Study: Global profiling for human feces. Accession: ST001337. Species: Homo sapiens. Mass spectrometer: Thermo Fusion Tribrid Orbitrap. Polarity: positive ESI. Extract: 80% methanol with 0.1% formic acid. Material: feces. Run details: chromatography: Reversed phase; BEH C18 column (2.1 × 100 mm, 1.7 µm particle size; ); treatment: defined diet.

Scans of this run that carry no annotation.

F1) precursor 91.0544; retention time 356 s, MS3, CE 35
63.9021 33
65.0388 62
65.7167 31
86.1975 39
91.0546 100

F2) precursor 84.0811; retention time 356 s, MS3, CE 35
56.0495 84
56.4384 68
61.3796 65
70.6379 72
70.9877 72
71.4581 69
74.5870 65
74.6896 72
75.4166 73
84.0814 100

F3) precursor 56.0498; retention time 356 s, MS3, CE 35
52.5070 85
52.7488 100
52.9799 89

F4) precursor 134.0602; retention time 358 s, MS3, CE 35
64.6647 2
77.0391 3
79.0546 18
82.1555 2
104.0503 2
105.0340 20
106.0654 57
107.0493 2
116.0496 13
134.0601 100

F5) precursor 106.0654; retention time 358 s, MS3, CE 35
51.0232 10
77.0388 100
78.0341 3
79.0545 57
95.0494 26
106.0653 91

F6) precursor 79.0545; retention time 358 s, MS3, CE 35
51.0233 23
53.0389 5
77.0388 100
79.0545 37

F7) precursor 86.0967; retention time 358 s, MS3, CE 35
55.9907 80
62.1890 59
66.6937 80
70.2102 77
73.4464 67
86.0962 100

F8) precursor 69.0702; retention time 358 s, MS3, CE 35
50.0693 89
50.8084 76
51.7951 80
52.4415 89
55.5109 77
58.2105 100
59.9792 86
60.8516 81
63.8580 75
66.6609 79

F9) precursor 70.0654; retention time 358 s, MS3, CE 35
51.5743 6
52.3759 5
54.4189 6
57.6227 6
57.9342 5
60.3535 6
63.2973 6
64.6763 6
65.4534 6
70.0653 100

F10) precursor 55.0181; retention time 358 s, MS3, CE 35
51.8654 86
53.4076 85
53.4378 100

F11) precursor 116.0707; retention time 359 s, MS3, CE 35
55.7598 87
60.0455 85
65.6879 79
68.3797 81
69.5236 79
69.7277 87
72.0585 85
74.9531 86
85.1522 100
89.9431 93

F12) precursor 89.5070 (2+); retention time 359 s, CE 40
55.9347 20
72.0448 11
72.0812 13
72.9374 100
77.9990 10
87.0044 13
99.9485 8
113.9639 88
131.9744 4
178.2754 6

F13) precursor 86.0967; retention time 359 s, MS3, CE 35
51.5903 18
53.7891 17
56.1939 21
69.0700 20
74.6278 17
86.0967 100

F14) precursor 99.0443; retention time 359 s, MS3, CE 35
53.9910 89
88.4675 100

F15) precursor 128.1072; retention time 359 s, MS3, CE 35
58.2290 96
88.6613 100

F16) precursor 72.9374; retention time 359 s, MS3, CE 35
50.8979 18
55.9348 35
72.9380 100

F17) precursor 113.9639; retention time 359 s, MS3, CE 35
60.6117 14
72.9371 100
80.1482 17
80.7088 17

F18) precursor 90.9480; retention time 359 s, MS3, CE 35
72.9374 100
73.6768 35

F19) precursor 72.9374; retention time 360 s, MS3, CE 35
51.9381 18
55.9349 57
72.9374 100

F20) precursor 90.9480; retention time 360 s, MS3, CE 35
51.4175 82
51.8771 92
57.5859 100
66.8343 95
84.4034 98

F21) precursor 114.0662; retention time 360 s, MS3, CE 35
59.6129 88
66.2993 100
85.8656 91

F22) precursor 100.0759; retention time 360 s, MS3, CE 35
53.0021 9
56.0496 42
65.3339 9
72.6642 9
73.6701 10
82.0651 12
88.9554 8
90.2466 9
100.0758 100

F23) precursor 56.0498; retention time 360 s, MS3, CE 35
52.7417 30
53.1041 38
56.0498 100

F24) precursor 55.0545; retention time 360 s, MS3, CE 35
54.6486 100

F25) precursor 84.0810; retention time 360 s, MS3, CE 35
51.2656 2
55.0545 6
55.2153 2
56.0497 37
82.0654 10
84.0810 100

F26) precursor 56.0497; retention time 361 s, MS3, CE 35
50.0921 85
51.5602 87
53.1762 89
54.3591 100
54.3698 91

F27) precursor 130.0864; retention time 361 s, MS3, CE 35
95.0907 100

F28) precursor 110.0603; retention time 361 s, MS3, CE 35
69.8445 32
90.6237 40
110.0599 100

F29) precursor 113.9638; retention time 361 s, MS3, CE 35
51.6831 15
72.9372 100
91.3562 15

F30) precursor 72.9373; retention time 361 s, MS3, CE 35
53.2698 29
53.9984 27
55.9347 25
57.0255 28
57.3122 25
63.0436 24
68.4224 26
70.4572 23
71.1905 25
72.9377 100

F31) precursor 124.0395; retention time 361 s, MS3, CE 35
69.7821 5
70.9437 6
78.0342 30
80.0499 49
96.0444 11
124.0396 100

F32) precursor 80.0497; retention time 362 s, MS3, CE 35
53.0387 16
80.0496 100

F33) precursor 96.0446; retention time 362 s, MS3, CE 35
66.1389 4
68.0495 7
69.4018 4
78.0342 20
96.0445 100

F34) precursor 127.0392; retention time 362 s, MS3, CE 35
53.0389 10
109.0292 8
127.0390 100

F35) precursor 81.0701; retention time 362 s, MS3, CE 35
53.0391 100
78.8148 29
79.0546 56
81.0703 39

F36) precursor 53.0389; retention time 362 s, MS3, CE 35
50.3664 57
51.0230 100

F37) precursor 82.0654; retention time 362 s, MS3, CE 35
50.4881 53
53.0385 58
55.0545 100
82.0653 78

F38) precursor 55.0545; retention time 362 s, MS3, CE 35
51.8834 80
51.9074 100
52.1681 81
52.3134 90
53.3036 91
53.4450 87

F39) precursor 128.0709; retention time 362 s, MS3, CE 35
58.3561 100

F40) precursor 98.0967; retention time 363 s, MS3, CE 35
66.3352 21
70.0653 43
98.0968 100

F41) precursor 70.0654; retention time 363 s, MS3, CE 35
51.7388 61
70.0652 100

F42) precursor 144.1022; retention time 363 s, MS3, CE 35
52.3378 100
104.4728 91

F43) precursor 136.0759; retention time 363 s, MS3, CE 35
77.0387 100
91.0540 52
101.0819 28
136.0771 56

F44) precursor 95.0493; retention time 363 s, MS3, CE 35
77.0391 100
83.4310 68
95.0498 100

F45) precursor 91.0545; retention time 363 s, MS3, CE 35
51.8556 28
57.4459 27
65.0387 38
69.5747 27
91.0547 100

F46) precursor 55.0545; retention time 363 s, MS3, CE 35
53.0397 100
53.3957 99

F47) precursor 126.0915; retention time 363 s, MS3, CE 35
55.0547 100
60.4495 32

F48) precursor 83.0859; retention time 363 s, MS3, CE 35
54.7141 81
55.0547 100
55.8783 75
57.4214 87
60.6841 78
61.8980 84
67.7208 81
68.0549 75
68.9423 90
69.2121 80

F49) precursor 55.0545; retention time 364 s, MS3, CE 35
53.5181 100

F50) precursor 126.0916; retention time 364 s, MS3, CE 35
53.0389 3
55.0545 100
81.0704 2
83.0859 3

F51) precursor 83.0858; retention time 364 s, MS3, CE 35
50.8091 5
51.9480 5
55.0545 100
58.2765 5
62.8691 5
65.0387 5
65.2525 5
65.4510 5
69.4306 5
71.8431 5

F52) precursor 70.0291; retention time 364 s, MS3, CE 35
64.0269 55
70.0295 100

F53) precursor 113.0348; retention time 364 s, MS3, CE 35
56.3217 86
65.2636 100
69.4476 68
74.7051 75

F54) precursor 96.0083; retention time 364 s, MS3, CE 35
70.2470 100

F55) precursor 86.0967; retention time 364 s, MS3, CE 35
84.7592 17
86.0968 100

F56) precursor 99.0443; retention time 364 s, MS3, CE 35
56.7578 100
73.5290 89

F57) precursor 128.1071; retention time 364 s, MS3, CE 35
66.1143 100

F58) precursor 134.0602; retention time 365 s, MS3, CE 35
79.0549 18
89.0928 3
94.9539 3
105.0334 19
106.0652 52
106.8088 3
116.0498 11
134.0601 100

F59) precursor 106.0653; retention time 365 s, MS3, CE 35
51.0234 9
77.0388 96
78.0347 2
79.0545 60
90.2403 2
95.0494 27
103.9349 2
106.0653 100

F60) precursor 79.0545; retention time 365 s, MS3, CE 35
51.0233 22
53.0389 4
77.0389 100
79.0546 40

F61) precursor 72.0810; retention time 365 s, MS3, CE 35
55.0548 26
56.0498 13
57.0572 37
70.0653 16
72.0810 100

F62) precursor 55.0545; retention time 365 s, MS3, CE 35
50.2983 88
50.9496 100
51.2925 99
52.0018 89
53.4250 85

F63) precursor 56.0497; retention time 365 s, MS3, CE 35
50.8006 59
50.8862 57
52.5048 68
54.2664 57
56.0500 100

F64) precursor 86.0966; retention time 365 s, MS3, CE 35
51.5985 78
57.5724 77
64.6717 84
70.3974 86
72.4278 89
73.0641 74
74.0177 86
78.6032 73
80.7276 78
86.0959 100

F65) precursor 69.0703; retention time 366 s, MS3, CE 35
57.6016 88
65.1472 100

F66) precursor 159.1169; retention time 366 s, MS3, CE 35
67.1375 17
105.0695 24
119.0872 23
129.0701 25
131.0861 25
144.0945 58
148.1887 20
159.1154 100

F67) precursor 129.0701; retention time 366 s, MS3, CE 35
50.0320 3
55.9798 3
73.5230 3
127.0552 9
129.0700 100

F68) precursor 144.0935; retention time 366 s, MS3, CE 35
53.6459 3
67.3113 3
85.3263 3
128.0627 16
129.0700 100
129.0921 5
144.0941 7

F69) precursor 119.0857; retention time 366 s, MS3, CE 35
77.0389 7
79.0547 10
91.0545 100
93.0706 6
95.0495 8
103.0543 12
104.0627 17
115.0550 8
117.0695 17
119.0856 66

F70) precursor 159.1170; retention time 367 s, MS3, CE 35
105.0704 30
114.3079 8
117.0698 13
119.0856 38
129.0704 31
131.0859 34
139.5732 8
144.0935 65
148.1803 11
159.1169 100

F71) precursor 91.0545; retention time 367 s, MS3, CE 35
52.6025 7
65.0388 58
67.1042 5
89.0393 15
91.0544 100

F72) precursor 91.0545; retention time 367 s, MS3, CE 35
50.6916 2
65.0388 53
91.0545 100

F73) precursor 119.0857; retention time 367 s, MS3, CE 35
69.8679 31
91.0545 100
117.0696 31
119.0857 63

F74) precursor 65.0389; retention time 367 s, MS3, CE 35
51.0234 82
65.0389 100

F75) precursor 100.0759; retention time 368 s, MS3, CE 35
55.0548 14
56.0499 49
62.3111 10
100.0761 100

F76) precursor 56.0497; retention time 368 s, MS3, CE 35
56.0497 100

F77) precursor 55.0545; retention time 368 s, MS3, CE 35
51.6525 100
51.7952 90
53.2860 97

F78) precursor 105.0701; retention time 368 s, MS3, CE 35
70.1750 37
77.0390 93
79.0548 99
95.0497 99
103.0547 59
105.0702 100

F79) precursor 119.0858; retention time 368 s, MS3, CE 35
63.9724 27
91.0547 100
119.0861 38

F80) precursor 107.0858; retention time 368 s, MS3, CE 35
91.0544 100

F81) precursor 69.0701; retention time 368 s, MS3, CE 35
59.9547 100

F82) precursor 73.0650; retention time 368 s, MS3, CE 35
54.3891 83
54.9372 76
55.0550 100
55.9737 76
56.6322 83
56.8588 71
58.6312 87
59.9512 85
68.9525 73

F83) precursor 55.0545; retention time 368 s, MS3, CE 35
50.6734 100

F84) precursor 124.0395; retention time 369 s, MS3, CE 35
69.5419 5
78.0343 27
80.0496 45
96.0446 14
99.3344 6
124.0393 100

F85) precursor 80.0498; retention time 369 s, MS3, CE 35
53.0390 13
56.1286 2
80.0496 100

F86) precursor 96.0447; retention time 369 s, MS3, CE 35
58.3806 5
62.0648 4
65.1031 5
68.0499 7
78.0343 18
96.0447 100

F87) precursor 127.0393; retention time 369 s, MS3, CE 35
53.0391 12
55.0182 5
62.4965 4
65.8568 4
67.8942 4
109.0290 11
127.0389 100

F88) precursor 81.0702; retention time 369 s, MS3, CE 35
51.2200 36
53.0389 100
63.6409 41
79.0544 90
81.0696 55

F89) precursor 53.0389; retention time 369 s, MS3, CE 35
51.0235 100
53.0387 77

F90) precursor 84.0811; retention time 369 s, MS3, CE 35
55.0545 6
56.0498 41
67.0543 3
69.0581 3
77.5401 3
82.0657 11
84.0810 100

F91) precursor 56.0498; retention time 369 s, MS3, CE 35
51.3486 83
52.8281 91
54.0929 93
54.1181 96
54.5049 100

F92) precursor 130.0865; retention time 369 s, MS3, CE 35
62.7708 73
80.0867 100
126.1313 78

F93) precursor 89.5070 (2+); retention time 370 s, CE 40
55.9346 20
59.2426 4
72.0448 7
72.0811 12
72.9373 100
77.9991 14
87.0043 22
99.9483 13
113.9637 80
178.2755 12

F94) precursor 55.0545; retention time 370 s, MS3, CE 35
51.3224 85
52.9949 100

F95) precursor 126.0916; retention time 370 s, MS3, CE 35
57.5681 100
80.3067 83
81.5365 81
98.3012 88
124.2013 93

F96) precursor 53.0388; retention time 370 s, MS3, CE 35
50.2949 100
50.6152 86

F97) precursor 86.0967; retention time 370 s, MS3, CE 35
52.1825 13
52.5766 13
56.6532 13
57.6189 15
57.9512 12
73.5059 13
74.9302 15
79.5783 17
81.8317 13
86.0965 100

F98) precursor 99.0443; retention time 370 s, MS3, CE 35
51.3946 78
54.2360 76
59.6610 79
62.1066 80
63.1422 80
70.2215 85
78.3164 82
84.7853 100
86.4748 83
95.1519 76

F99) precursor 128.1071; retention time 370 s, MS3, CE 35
102.5741 100

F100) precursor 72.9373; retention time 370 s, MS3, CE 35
55.9351 43
68.5904 18
72.9372 100
